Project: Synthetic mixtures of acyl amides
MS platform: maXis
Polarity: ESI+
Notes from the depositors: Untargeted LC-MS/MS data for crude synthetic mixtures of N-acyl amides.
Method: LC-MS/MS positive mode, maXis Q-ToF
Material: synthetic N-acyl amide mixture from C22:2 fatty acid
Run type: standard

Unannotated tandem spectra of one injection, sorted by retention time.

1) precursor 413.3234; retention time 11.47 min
413.325	100
223.095	7
209.079	7
123.042	6
411.202	4
181.082	3
179.108	3
183.065	3
137.060	3
221.114	3
153.053	3
411.242	3
266.109	2
267.116	2
251.087	2
411.308	2
265.106	2
165.054	2
225.073	2
305.171	2
343.186	2
237.105	2
165.086	2

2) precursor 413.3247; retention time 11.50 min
413.326	100
123.041	7
223.097	5
209.077	5
181.087	3
265.139	3
295.155	2
197.077	2
268.126	2
265.104	2
411.232	2
195.100	2
221.114	2

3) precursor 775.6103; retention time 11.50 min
775.609	100
739.635	67
442.365	47
740.636	30
613.531	21
320.261	19
346.274	17
443.369	14
741.641	8
373.272	7
416.349	7
614.530	7
375.288	6
321.258	6
333.277	4
237.110	3
707.481	3
444.376	3
773.662	3
197.076	3
341.160	3
223.097	3
689.548	2
123.044	2
707.567	2
181.085	2
207.099	2
177.089	2

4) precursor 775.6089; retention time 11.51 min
775.609	100
739.631	83
442.367	66
740.639	33
613.527	28
320.256	27
346.274	26
443.368	17
373.272	16
375.291	13
741.646	8
347.278	8
416.351	8
614.533	7
123.044	5
773.604	5
357.278	5
181.085	4
376.291	4
333.275	4
707.492	3
707.562	3
712.625	3
197.079	3
417.353	3
283.118	3
179.063	3
321.263	3

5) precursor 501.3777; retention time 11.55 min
501.378	100
123.042	6
237.108	6
181.085	3
195.099	2
251.126	2
253.107	2
179.066	2
197.076	2
255.121	2
499.365	2
253.143	2
279.166	2
137.058	1
499.268	1
223.094	1
209.079	1
235.127	1
163.074	1
165.058	1
124.049	1
275.164	1
309.163	1
139.076	1
179.106	1
194.083	1
177.091	1
443.341	1

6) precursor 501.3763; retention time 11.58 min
501.378	100
295.151	4
123.043	4
137.057	3
197.079	2
181.083	2
195.099	2
209.080	2
255.126	2
211.099	2
277.143	1
251.097	1
239.088	1
499.364	1
237.115	1
281.140	1
165.050	1
221.116	1
144.079	1
235.099	1
355.211	1
427.259	1
179.104	1
293.172	1
177.088	1
167.072	1
223.095	1
253.112	1

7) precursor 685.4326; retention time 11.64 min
685.435	100
195.099	2
123.042	2
683.605	1
627.562	1
209.077	1
181.083	1
137.057	1
237.112	1
253.107	1
163.073	1
255.121	1
329.154	1
295.151	1
619.451	1
311.145	1
179.102	1
197.078	1
293.134	1
613.549	1
179.067	1
363.179	1
557.296	1
298.267	1
325.165	1
221.113	1
683.520	1
265.101	1

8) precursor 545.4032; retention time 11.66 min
545.403	100
543.434	3
543.384	3
123.042	2
181.083	2
209.080	2
543.331	2
271.112	2
223.096	2
179.064	2
543.511	2
197.079	2
543.287	2
329.159	2
193.084	1
237.107	1
137.059	1
255.117	1
245.072	1
433.286	1

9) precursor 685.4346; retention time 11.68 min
685.435	100

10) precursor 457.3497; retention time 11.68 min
457.351	100
123.043	5
121.064	3
197.079	3
267.123	3
181.084	3
239.094	2
221.115	2
209.077	2
239.129	2
223.095	2
179.100	2
153.050	2
255.116	2
164.083	2
295.147	2
455.260	2
393.192	2
183.062	2
138.067	1
193.081	1
109.102	1

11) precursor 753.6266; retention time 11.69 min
298.274	100
420.383	60
402.372	33
751.513	31
88.112	23
299.277	20
421.387	19
333.280	14
403.378	10
514.388	9
456.360	8
550.364	8
308.293	7
315.270	7
442.364	7
310.273	6
458.357	6
552.366	5
457.366	5
334.280	4
305.284	4
209.079	4
149.131	4
323.145	4
123.044	4
426.367	3
422.397	3
443.367	3

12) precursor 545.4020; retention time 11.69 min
545.401	100
123.042	5
543.512	4
543.388	3
181.085	2
543.347	2
253.102	2
197.077	1
209.080	1
193.085	1
235.127	1
349.184	1
179.105	1
543.288	1
222.126	1
543.468	1
137.057	1
281.132	1
191.064	1
195.100	1
433.233	1
295.159	1
269.135	1
307.150	1
487.396	1

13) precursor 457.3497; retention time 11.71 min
457.350	100
123.040	5
137.057	4
209.080	3
197.078	3
223.096	3
237.112	3
179.071	2
267.119	2
195.100	2
181.083	2
165.053	2
165.087	2
235.133	2
295.153	2
239.086	2
455.255	2
255.116	2
455.314	2
177.094	2
179.102	1
325.163	1
193.083	1
251.124	1
121.064	1
211.094	1
133.104	1
367.164	1

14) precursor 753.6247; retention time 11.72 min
298.274	100
420.384	61
402.374	34
88.112	29
751.514	25
550.364	19
514.388	16
299.276	14
551.364	14
442.363	11
426.369	11
421.387	11
552.362	10
403.375	10
456.362	9
515.387	7
333.282	7
240.195	7
346.270	6
181.082	5
209.076	5
443.378	5
308.298	4
237.111	4
315.268	4
427.369	4
458.352	4
310.274	4

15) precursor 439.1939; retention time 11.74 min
123.041	100
137.057	99
237.108	94
195.098	84
193.083	69
437.227	64
181.083	64
267.122	57
179.107	53
235.131	51
311.148	51
209.080	43
121.062	43
437.185	42
179.068	41
221.113	39
163.072	35
237.150	35
295.154	35
307.119	34
325.160	34
238.110	33
251.092	33
309.174	33
351.216	32
165.058	32
251.127	32
239.092	32

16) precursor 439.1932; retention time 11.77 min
123.042	100
209.079	95
237.110	61
311.144	55
179.070	54
121.061	50
251.091	45
193.081	45
437.183	43
437.221	42
177.086	40
223.093	40
181.085	39
235.130	38
295.152	33
163.075	31
255.123	31
179.100	30
293.139	28
195.095	27
197.076	27
351.210	26
205.083	26
267.116	25
195.064	25
251.127	25
191.064	24
253.107	23

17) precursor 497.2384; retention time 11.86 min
123.042	100
237.110	46
181.085	34
325.166	33
177.089	31
179.069	28
137.060	27
195.100	26
251.127	26
235.132	24
197.080	23
121.063	23
223.094	23
165.053	22
209.078	21
295.149	20
239.129	19
251.086	18
253.143	17
144.081	17
267.118	17
191.071	16
497.244	16
163.076	16
193.085	16
297.138	16
293.135	16
307.155	15

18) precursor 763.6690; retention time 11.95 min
763.670	100
430.378	3
761.652	3
395.252	2
237.114	2
123.041	2
251.124	2
441.214	1
731.550	1
761.530	1
385.190	1
195.101	1
197.078	1
381.276	1
295.153	1
325.162	1
329.156	1
153.057	1
693.471	1
139.075	1
381.185	1
177.083	1
235.093	1
253.098	1
351.176	1
428.364	1
431.389	1
387.203	1

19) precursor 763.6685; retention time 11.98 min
763.670	100
761.655	2
428.367	1
430.379	1
731.561	1
253.106	1
211.096	1
761.584	1
381.275	1
123.042	1
251.128	1

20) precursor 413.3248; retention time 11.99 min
413.327	100
209.080	9
123.043	7
223.094	5
279.157	3
193.085	3
411.206	3
179.073	3
137.061	2
237.115	2
163.074	2
267.120	2
411.294	2
255.124	2
165.057	2
155.071	2
125.021	2
181.083	2

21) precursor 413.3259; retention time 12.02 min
413.326	100
209.078	8
123.042	5
223.095	5
183.065	4
193.088	3
251.088	2
121.062	2
237.121	2
411.191	2
181.083	2
255.124	2
195.104	2
197.080	2

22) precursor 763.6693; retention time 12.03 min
763.670	100
395.252	1
761.656	1

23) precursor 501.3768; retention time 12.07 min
501.378	100
499.362	4
123.041	4
181.085	3
195.100	3
137.057	2
197.080	2
311.147	2
237.110	2
209.076	2
211.093	2
253.100	1
499.257	1
295.152	1
251.127	1
255.121	1
165.047	1
194.085	1
124.047	1
251.159	1
165.088	1
309.169	1
307.146	1
267.119	1
279.123	1
166.057	1
305.154	1

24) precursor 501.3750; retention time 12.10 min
501.375	100
123.042	4
193.083	3
181.087	3
179.068	2
255.123	2
235.131	2
237.110	2
209.079	2
499.374	2
295.147	2
499.256	2
221.119	2
137.058	2
224.097	2
239.087	1
121.064	1
253.138	1
293.138	1
369.188	1
195.096	1
223.093	1
309.169	1
197.078	1
235.094	1
251.088	1
256.125	1
122.067	1

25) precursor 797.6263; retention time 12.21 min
761.651	100
762.654	52
763.657	14
797.629	5

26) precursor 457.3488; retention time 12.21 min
457.348	100
123.041	5
325.163	4
255.119	3
137.055	3
237.108	3
179.100	3
209.081	3
179.068	3
237.148	2
197.078	2
210.079	2
327.136	2
455.214	2
121.062	2
239.122	2
267.119	2
183.063	2
283.113	2
181.087	2
221.110	1
253.108	1
155.066	1
269.142	1
251.093	1
223.089	1
309.134	1

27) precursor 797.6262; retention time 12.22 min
761.650	100
762.654	49
763.658	14
797.629	6
764.658	2

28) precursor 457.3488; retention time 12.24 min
457.349	100
209.076	5
123.041	4
181.084	3
325.162	3
193.081	3
121.062	3
197.079	3
253.138	2
255.122	2
237.144	2
211.101	2
295.147	2
237.111	2
251.089	2
251.123	2
261.133	2
403.283	2
221.111	2
195.063	2
256.122	2
267.119	2
195.096	2
219.100	2
223.097	2
455.337	2
239.122	2
253.100	2

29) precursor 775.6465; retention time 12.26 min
407.399	100
390.374	69
421.377	62
739.670	55
403.369	29
404.353	26
740.682	25
408.403	25
391.375	21
422.386	20
721.659	14
405.360	11
386.339	9
775.647	9
298.242	8
321.290	8
323.306	7
641.598	7
357.269	6
137.057	6
741.679	6
333.277	6
209.078	6
392.378	5
642.611	5
123.040	5
420.384	5
195.101	5

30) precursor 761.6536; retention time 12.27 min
761.652	100
428.360	1
123.043	1
759.649	1
226.951	1
625.527	1
181.084	1
758.619	1
693.472	1
209.081	1
399.205	1
197.078	1
195.101	1
183.066	1
329.155	1
269.136	1
382.132	1
725.607	1
309.136	1
311.149	1
